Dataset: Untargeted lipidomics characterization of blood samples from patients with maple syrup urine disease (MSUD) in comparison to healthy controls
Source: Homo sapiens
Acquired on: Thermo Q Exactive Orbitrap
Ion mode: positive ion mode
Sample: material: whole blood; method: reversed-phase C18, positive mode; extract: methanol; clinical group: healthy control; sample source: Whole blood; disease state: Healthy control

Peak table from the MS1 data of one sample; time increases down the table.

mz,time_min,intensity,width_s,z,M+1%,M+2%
295.227,0.39,1.7e5,5,-,-,-
330.264,0.39,1.4e5,6,-,-,-
277.216,0.39,1.0e5,5,-,-,-
262.978,0.39,9.3e4,17,-,-,-
389.172,0.39,8.5e4,6,-,-,-
184.074,0.39,6.9e4,18,-,-,-
329.150,0.39,6.3e4,6,-,-,-
400.940,0.39,5.1e4,9,-,-,-
419.183,0.41,6.9e4,9,-,-,-
375.193,0.41,6.7e4,10,-,-,-
614.161,0.41,4.9e4,18,-,-,-
365.232,0.41,4.0e4,9,-,-,-
362.953,0.41,3.9e4,9,-,-,-
319.227,0.41,3.2e4,18,-,-,-
445.199,0.43,9.3e4,9,-,-,-
130.086,0.43,9.2e4,27,-,-,-
400.270,0.43,9.2e4,6,-,-,-
288.948,0.43,4.5e4,14,-,-,-
465.225,0.43,4.1e4,7,-,-,-
184.056,0.43,3.1e4,10,-,-,-
347.221,0.43,2.5e4,5,-,-,-
324.100,0.45,1.9e5,4,-,-,-
289.141,0.45,1.5e5,25,-,-,-
447.215,0.45,1.1e5,10,-,-,-
322.993,0.45,1.1e5,29,-,-,-
133.097,0.45,1.0e5,25,-,-,-
440.337,0.45,6.6e4,9,-,-,-
511.194,0.45,6.3e4,5,-,-,-
267.099,0.45,5.5e4,18,-,-,-
353.079,0.45,4.9e4,21,-,-,-
350.058,0.45,3.6e4,22,-,-,-
316.070,0.45,3.5e4,13,-,-,-
179.107,0.45,3.1e4,8,-,-,-
241.155,0.45,2.9e4,21,-,-,-
146.118,0.45,2.3e4,47,-,-,-
309.146,0.45,2.3e4,13,-,-,-
469.163,0.47,1.4e5,7,1,33,-
574.291,0.47,1.2e5,7,-,-,-
410.327,0.47,1.1e5,5,-,-,-
350.015,0.47,1.1e5,26,-,-,-
536.335,0.47,1.1e5,7,-,-,-
348.070,0.47,7.1e4,23,-,-,-
347.183,0.47,7.1e4,23,-,-,-
423.215,0.47,6.8e4,12,-,-,-
379.188,0.47,5.5e4,10,-,-,-
467.168,0.47,4.5e4,5,-,-,-
572.275,0.47,4.5e4,5,-,-,-
148.061,0.47,4.3e4,18,-,-,-
157.046,0.47,4.0e4,18,-,-,-
430.244,0.47,3.5e4,20,-,-,-
292.066,0.47,3.1e4,5,-,-,-
130.050,0.47,3.1e4,13,-,-,-
206.028,0.47,2.8e4,23,-,-,-
349.178,0.47,2.5e4,5,-,-,-
341.136,0.47,1.9e4,18,-,-,-
341.071,0.49,1.2e5,5,-,-,-
381.204,0.49,9.8e4,9,-,-,-
279.033,0.49,8.0e4,5,-,-,-
346.010,0.49,7.2e4,39,-,-,-
476.277,0.49,7.1e4,7,-,-,-
403.188,0.49,5.9e4,9,-,-,-
297.133,0.49,5.7e4,7,-,-,-
158.040,0.49,5.3e4,18,-,-,-
158.976,0.49,4.5e4,7,-,-,-
534.282,0.49,4.2e4,9,-,-,-
245.115,0.49,3.8e4,17,-,-,-
331.152,0.49,3.7e4,22,-,-,-
310.075,0.49,3.4e4,5,-,-,-
534.318,0.49,3.4e4,7,-,-,-
206.982,0.49,3.0e4,16,-,-,-
442.353,0.49,3.0e4,7,-,-,-
160.973,0.49,2.9e4,8,-,-,-
285.110,0.49,2.3e4,17,-,-,-
261.110,0.49,2.3e4,22,-,-,-
397.178,0.49,2.3e4,5,-,-,-
367.152,0.49,2.1e4,17,-,-,-
321.131,0.49,2.1e4,20,-,-,-
162.076,0.49,2.0e4,57,-,-,-
344.280,0.52,2.1e5,4,-,-,-
351.099,0.52,1.4e5,23,1,20,-
570.246,0.52,1.3e5,7,1,28,-
410.275,0.52,1.2e5,22,-,-,-
317.115,0.52,7.2e4,22,-,-,-
231.099,0.52,6.7e4,25,-,-,-
311.126,0.52,6.2e4,21,-,-,-
272.018,0.52,5.6e4,25,-,-,-
381.110,0.52,5.5e4,22,-,-,-
315.084,0.52,5.2e4,21,-,-,-
309.110,0.52,4.7e4,20,-,-,-
428.037,0.52,4.3e4,34,-,-,-
349.018,0.52,3.9e4,30,-,-,-
315.132,0.52,3.6e4,13,-,-,-
327.121,0.52,3.6e4,18,-,-,-
425.136,0.52,3.6e4,14,-,-,-
277.084,0.52,3.5e4,14,-,-,-
431.206,0.52,3.3e4,7,-,-,-
295.094,0.52,2.9e4,14,-,-,-
295.131,0.52,2.6e4,17,-,-,-
247.094,0.52,2.4e4,10,-,-,-
364.964,0.52,2.3e4,8,-,-,-
323.126,0.52,2.2e4,17,-,-,-
339.121,0.52,2.1e4,18,-,-,-
329.209,0.52,2.1e4,20,-,-,-
329.136,0.52,2.1e4,9,-,-,-
305.136,0.52,2.0e4,22,-,-,-
222.113,0.52,1.8e4,7,-,-,-
266.967,0.54,2.5e5,36,-,-,-
867.371,0.54,2.0e5,9,1,59,19
449.230,0.54,1.2e5,9,1,28,-
343.296,0.54,1.0e5,4,-,-,-
167.049,0.54,7.3e4,57,-,-,-
226.110,0.54,5.1e4,57,-,-,-
341.003,0.54,4.5e4,27,-,-,-
190.003,0.54,4.2e4,18,-,-,-
255.099,0.54,3.2e4,20,-,-,-
499.115,0.54,2.7e4,9,-,-,-
269.079,0.54,2.5e4,17,-,-,-
301.141,0.54,2.4e4,18,-,-,-
240.232,0.54,2.2e4,5,-,-,-
169.038,0.54,2.2e4,16,-,-,-
385.199,0.54,1.7e4,9,-,-,-
325.237,0.54,1.6e4,12,-,-,-
189.052,0.56,8.0e4,22,-,-,-
352.225,0.56,5.2e4,7,-,-,-
183.098,0.56,3.8e4,68,-,-,-
428.300,0.56,2.9e4,5,-,-,-
281.079,0.56,2.6e4,21,-,-,-
188.128,0.56,2.5e4,113,-,-,-
373.322,0.56,2.2e4,23,-,-,-
367.238,0.58,1.7e5,5,1,27,-
500.277,0.58,5.6e4,10,-,-,-
453.141,0.58,5.1e4,9,-,-,-
195.102,0.58,4.8e4,5,-,-,-
299.139,0.58,4.2e4,12,-,-,-
271.227,0.58,2.7e4,14,-,-,-
182.066,0.58,1.8e4,42,-,-,-
502.316,0.60,1.5e5,12,1,32,-
445.246,0.60,1.4e5,5,1,21,-
295.227,0.60,1.3e5,8,1,23,-
404.220,0.60,9.5e4,5,-,-,-
277.216,0.60,9.2e4,9,1,19,-
158.165,0.60,8.5e4,20,-,-,-
551.145,0.60,8.4e4,9,1,31,-
434.208,0.60,8.3e4,7,-,-,-
279.232,0.60,7.6e4,23,1,25,-
453.134,0.60,6.9e4,10,1,27,-
474.298,0.60,6.5e4,5,-,-,-
453.201,0.60,6.3e4,10,-,-,-
333.183,0.60,6.0e4,8,-,-,-
488.300,0.60,5.2e4,12,1,30,-
538.351,0.60,3.9e4,10,-,-,-
283.094,0.60,3.6e4,22,-,-,-
243.119,0.60,2.9e4,55,-,-,-
500.299,0.60,2.7e4,12,-,-,-
317.210,0.60,2.4e4,16,-,-,-
164.128,0.60,1.5e4,34,-,-,-
353.135,0.60,1.4e4,9,-,-,-
405.204,0.62,2.8e5,8,1,20,-
281.138,0.62,2.2e5,9,1,15,17
372.319,0.62,1.6e5,34,-,-,-
397.201,0.62,6.4e4,9,-,-,-
349.237,0.62,5.7e4,9,-,-,-
496.304,0.62,5.5e4,8,-,-,-
460.269,0.62,5.4e4,12,-,-,-
546.321,0.62,5.0e4,5,-,-,-
467.183,0.62,4.9e4,5,-,-,-
478.293,0.62,4.8e4,8,-,-,-
135.081,0.62,4.7e4,10,-,-,-
535.171,0.62,4.7e4,9,-,-,-
516.332,0.62,4.1e4,12,-,-,-
295.118,0.62,3.6e4,8,-,-,-
331.227,0.62,2.6e4,13,-,-,-
166.055,0.62,2.4e4,38,-,-,-
142.035,0.62,2.2e4,52,-,-,-
389.230,0.62,2.2e4,13,-,-,-
518.287,0.62,1.8e4,13,-,-,-
367.248,0.62,1.8e4,5,-,-,-
394.302,0.62,1.5e4,34,-,-,-
146.165,0.62,1.3e4,18,-,-,-
370.295,0.65,1.3e5,7,-,-,-
487.281,0.65,2.7e4,5,-,-,-
509.335,0.67,2.8e5,5,1,27,-
378.240,0.67,1.9e5,7,1,20,-
625.179,0.67,6.9e4,5,-,-,-
262.253,0.67,2.9e4,7,-,-,-
494.288,0.67,2.6e4,10,-,-,-
315.170,0.67,1.6e4,5,-,-,-
349.178,0.67,1.2e4,8,-,-,-
126.022,0.67,1.1e4,9,-,-,-
223.064,0.69,2.2e5,7,-,-,-
407.220,0.69,1.0e5,7,1,27,-
227.106,0.69,6.5e4,72,-,-,-
283.121,0.69,5.0e4,7,-,-,-
303.232,0.69,4.6e4,10,-,-,-
369.183,0.69,3.8e4,5,-,-,-
224.063,0.69,2.7e4,5,-,-,-
456.287,0.69,2.4e4,5,-,-,-
264.090,0.69,2.3e4,5,-,-,-
363.193,0.69,1.7e4,10,-,-,-
335.221,0.69,1.7e4,8,-,-,-
